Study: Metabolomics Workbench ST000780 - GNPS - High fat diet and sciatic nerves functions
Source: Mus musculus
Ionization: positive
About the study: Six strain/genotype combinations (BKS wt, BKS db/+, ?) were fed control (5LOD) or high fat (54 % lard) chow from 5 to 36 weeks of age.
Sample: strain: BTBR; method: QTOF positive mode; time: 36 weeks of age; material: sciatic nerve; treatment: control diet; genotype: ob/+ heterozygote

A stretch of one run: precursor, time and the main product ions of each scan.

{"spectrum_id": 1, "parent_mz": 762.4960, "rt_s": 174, "m_z": [432.230, 295.195, 369.234, 700.500, 700.535, 450.235, 702.500, 699.513, 534.869, 431.251, 313.211, 625.456, 626.484, 370.235, 430.252, 296.194, 760.059, 607.453], "i": [1000, 330, 243, 180, 89, 76, 65, 51, 50, 46, 42, 42, 39, 37, 36, 34, 33, 29]}

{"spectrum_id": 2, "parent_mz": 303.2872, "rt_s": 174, "m_z": [155.104, 89.059], "i": [1000, 758]}

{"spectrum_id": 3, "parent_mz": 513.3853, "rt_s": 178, "m_z": [513.387, 504.874, 177.111, 133.086, 89.059, 392.750, 384.231, 503.303, 496.358, 451.231, 265.168, 221.136, 453.230, 496.375, 511.775, 87.047, 452.269, 348.962], "i": [1000, 383, 103, 97, 87, 65, 53, 44, 42, 39, 34, 32, 26, 26, 25, 24, 23, 20]}

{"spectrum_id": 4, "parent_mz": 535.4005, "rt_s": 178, "m_z": [535.398, 526.883, 195.035, 133.085, 414.954, 89.060, 406.251, 177.114, 221.136, 504.277, 414.760, 256.965, 353.213, 313.309, 394.333, 363.785, 309.192, 59.061], "i": [1000, 403, 110, 87, 79, 73, 66, 62, 55, 45, 43, 38, 36, 32, 32, 23, 21, 18]}

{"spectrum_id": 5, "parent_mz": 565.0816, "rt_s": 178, "m_z": [371.053, 195.036, 505.275, 444.224, 329.009, 565.079, 310.997, 466.326, 504.275, 353.044, 268.947, 116.967, 443.224, 462.236], "i": [1000, 246, 203, 112, 111, 86, 48, 48, 47, 39, 35, 34, 33, 26]}

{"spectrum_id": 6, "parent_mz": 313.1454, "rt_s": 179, "m_z": [149.023, 91.055, 313.145, 205.088, 119.092, 59.062, 296.199, 118.084, 196.042, 85.103, 222.125, 295.228, 71.085, 57.033, 121.027], "i": [1000, 847, 489, 386, 233, 141, 141, 116, 92, 91, 73, 56, 41, 37, 36]}

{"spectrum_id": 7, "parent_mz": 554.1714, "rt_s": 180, "m_z": [371.101, 355.071, 223.063, 281.050, 554.175, 266.997, 207.034, 297.086, 537.148, 467.321, 519.139, 225.044, 537.422, 341.013, 445.120, 223.084, 420.194, 369.341], "i": [1000, 718, 294, 248, 213, 212, 123, 104, 83, 75, 70, 67, 62, 57, 49, 32, 31, 29]}

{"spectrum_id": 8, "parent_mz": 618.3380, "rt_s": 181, "m_z": [618.344, 531.271, 600.406, 477.392, 229.144, 339.289, 119.086, 88.077, 390.279, 411.188, 263.128, 279.123, 155.106, 280.129, 583.425, 133.064, 397.213, 59.062], "i": [1000, 860, 278, 171, 169, 164, 164, 153, 141, 62, 54, 48, 47, 36, 35, 33, 32, 29]}

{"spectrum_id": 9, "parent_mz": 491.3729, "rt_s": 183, "m_z": [491.373, 448.289, 321.214, 482.855, 133.086, 474.366, 89.059, 447.277, 431.169, 474.343, 199.121, 221.134, 482.885, 195.036, 430.277, 57.073, 379.167, 177.112], "i": [1000, 431, 217, 216, 183, 104, 91, 88, 83, 80, 76, 56, 52, 50, 49, 47, 46, 46]}

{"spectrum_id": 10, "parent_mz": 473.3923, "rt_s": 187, "m_z": [473.394, 88.077, 279.095, 195.037, 244.194, 237.089, 70.065, 471.890, 59.062, 244.215, 107.081], "i": [1000, 741, 172, 166, 108, 72, 36, 26, 24, 18, 16]}

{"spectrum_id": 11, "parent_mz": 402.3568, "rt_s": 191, "m_z": [402.354, 269.247, 367.301, 385.346, 342.363, 283.257, 257.001, 156.135, 290.072, 100.111, 342.995, 219.124, 88.076, 156.956, 269.266, 129.050, 59.062], "i": [1000, 94, 53, 43, 41, 37, 36, 28, 28, 22, 21, 16, 16, 14, 14, 13, 9]}

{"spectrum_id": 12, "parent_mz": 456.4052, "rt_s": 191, "m_z": [100.114, 322.213, 456.403, 321.210, 396.251, 344.937, 232.983, 341.301, 421.268, 398.309, 397.330, 55.056, 439.193, 340.215, 83.087], "i": [1000, 496, 450, 214, 179, 116, 95, 89, 85, 55, 55, 54, 44, 38, 25]}

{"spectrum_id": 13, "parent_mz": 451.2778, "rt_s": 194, "m_z": [416.344, 451.274, 342.308, 59.063, 341.303, 433.357, 415.338, 389.264, 195.036, 325.306, 391.253, 57.038, 110.112], "i": [1000, 355, 284, 205, 178, 146, 135, 131, 98, 56, 46, 27, 25]}

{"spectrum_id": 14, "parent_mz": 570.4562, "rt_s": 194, "m_z": [570.450, 371.229, 406.268, 414.962, 510.326, 459.026, 445.001, 133.090, 443.002, 428.989, 89.060, 553.424, 371.250, 428.968, 57.071, 177.108, 376.206, 323.239], "i": [1000, 392, 105, 93, 89, 81, 69, 67, 55, 54, 49, 46, 38, 27, 15, 13, 13, 12]}

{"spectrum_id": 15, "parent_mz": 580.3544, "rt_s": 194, "m_z": [195.037, 580.358, 116.969, 520.250, 134.982, 367.290, 520.271, 504.304, 522.319, 395.347, 395.364, 184.074], "i": [1000, 709, 148, 112, 89, 84, 75, 73, 50, 33, 33, 30]}

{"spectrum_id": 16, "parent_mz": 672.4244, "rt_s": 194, "m_z": [672.426, 547.031, 559.058, 573.311, 612.488, 577.065, 161.135, 518.996, 589.118, 402.124, 399.235, 305.176, 195.032, 607.105, 559.089, 475.012, 411.174, 637.509], "i": [1000, 522, 465, 324, 262, 212, 207, 159, 114, 94, 94, 92, 90, 87, 83, 77, 72, 59]}

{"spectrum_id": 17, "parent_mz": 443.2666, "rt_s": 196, "m_z": [323.225, 309.211, 443.267, 383.249, 341.234, 327.226], "i": [1000, 281, 276, 239, 112, 28]}

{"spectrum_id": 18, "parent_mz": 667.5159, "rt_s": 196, "m_z": [667.517, 323.224, 607.494, 309.211, 383.244, 341.239, 327.221, 625.510, 415.273, 382.271, 665.379, 365.227, 649.482], "i": [1000, 353, 302, 199, 60, 44, 32, 16, 14, 10, 9, 8, 7]}

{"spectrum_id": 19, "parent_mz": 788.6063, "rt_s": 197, "m_z": [788.603, 443.265, 444.274, 668.526, 728.541, 603.534, 771.577, 654.496, 184.073, 309.211, 384.248, 636.500, 667.524, 608.502, 328.223, 383.250, 770.470, 310.211], "i": [1000, 205, 201, 161, 149, 148, 67, 65, 64, 62, 57, 55, 32, 31, 29, 26, 26, 21]}

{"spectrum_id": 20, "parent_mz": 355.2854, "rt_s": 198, "m_z": [355.285, 103.077, 95.084, 57.073, 59.062, 71.088, 338.344, 310.311, 85.104, 73.046], "i": [1000, 69, 60, 47, 43, 31, 23, 22, 11, 11]}

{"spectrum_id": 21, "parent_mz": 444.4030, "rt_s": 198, "m_z": [324.228, 59.063, 100.113, 310.215, 384.247, 323.227, 342.237, 309.210, 383.241, 328.222, 384.295, 83.086, 327.219, 349.262, 310.242, 250.176, 341.224, 328.247], "i": [1000, 902, 497, 429, 289, 228, 161, 100, 62, 41, 37, 34, 30, 28, 26, 24, 21, 20]}

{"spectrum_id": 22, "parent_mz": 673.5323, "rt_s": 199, "m_z": [329.243, 673.529, 367.281, 389.260, 548.016, 613.501, 613.492, 574.409, 195.034], "i": [1000, 588, 195, 70, 48, 45, 41, 24, 22]}

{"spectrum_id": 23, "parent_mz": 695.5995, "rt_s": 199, "m_z": [351.307, 695.602, 411.044, 217.019, 350.299, 351.184, 367.287, 310.314, 678.432, 580.536], "i": [1000, 244, 147, 109, 96, 40, 37, 37, 34, 31]}

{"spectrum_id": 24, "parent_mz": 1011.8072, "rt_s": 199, "m_z": [667.512, 1011.808, 727.539, 951.782, 309.209, 635.488, 685.524], "i": [1000, 642, 101, 60, 53, 35, 28]}

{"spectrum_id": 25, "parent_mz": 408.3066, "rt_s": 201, "m_z": [250.177, 221.174, 408.307, 266.172, 362.300, 81.020, 206.150, 220.168, 164.105, 178.120, 192.135, 94.027, 248.161, 150.088, 249.169, 222.183, 149.023, 236.159], "i": [1000, 796, 505, 280, 220, 142, 112, 98, 81, 78, 61, 54, 53, 49, 48, 47, 45, 40]}

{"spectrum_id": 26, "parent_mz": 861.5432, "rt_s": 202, "m_z": [861.540, 517.250, 577.271, 503.235, 801.507, 232.983, 676.630, 325.029, 801.534, 535.269, 517.179, 801.283, 765.493, 765.442, 741.201], "i": [1000, 837, 656, 386, 197, 136, 117, 110, 90, 70, 69, 54, 53, 42, 21]}

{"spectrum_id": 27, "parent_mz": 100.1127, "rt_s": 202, "m_z": [55.057, 83.087, 100.114, 53.040, 55.085], "i": [1000, 748, 586, 27, 21]}

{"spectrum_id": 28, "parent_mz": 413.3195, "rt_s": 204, "m_z": [293.005, 232.983, 250.991, 311.014, 148.891, 100.113, 353.060, 353.235, 336.287, 353.035, 233.989, 146.873, 101.111, 279.200, 59.061, 353.274, 353.017], "i": [1000, 765, 199, 166, 121, 105, 80, 80, 78, 68, 46, 44, 43, 41, 30, 29, 23]}

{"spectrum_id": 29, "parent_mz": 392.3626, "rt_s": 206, "m_z": [59.063, 392.366, 149.023, 234.205, 271.943, 150.028, 113.058, 357.063, 57.071, 323.318, 204.194, 167.030, 375.335, 333.274, 351.306], "i": [1000, 618, 277, 242, 190, 132, 132, 61, 49, 44, 40, 31, 31, 30, 23]}

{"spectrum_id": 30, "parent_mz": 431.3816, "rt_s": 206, "m_z": [237.083, 195.037, 431.387, 116.969, 413.320, 134.978, 193.157, 244.195, 385.330, 95.087, 195.079], "i": [1000, 698, 310, 192, 88, 44, 33, 24, 23, 23, 22]}
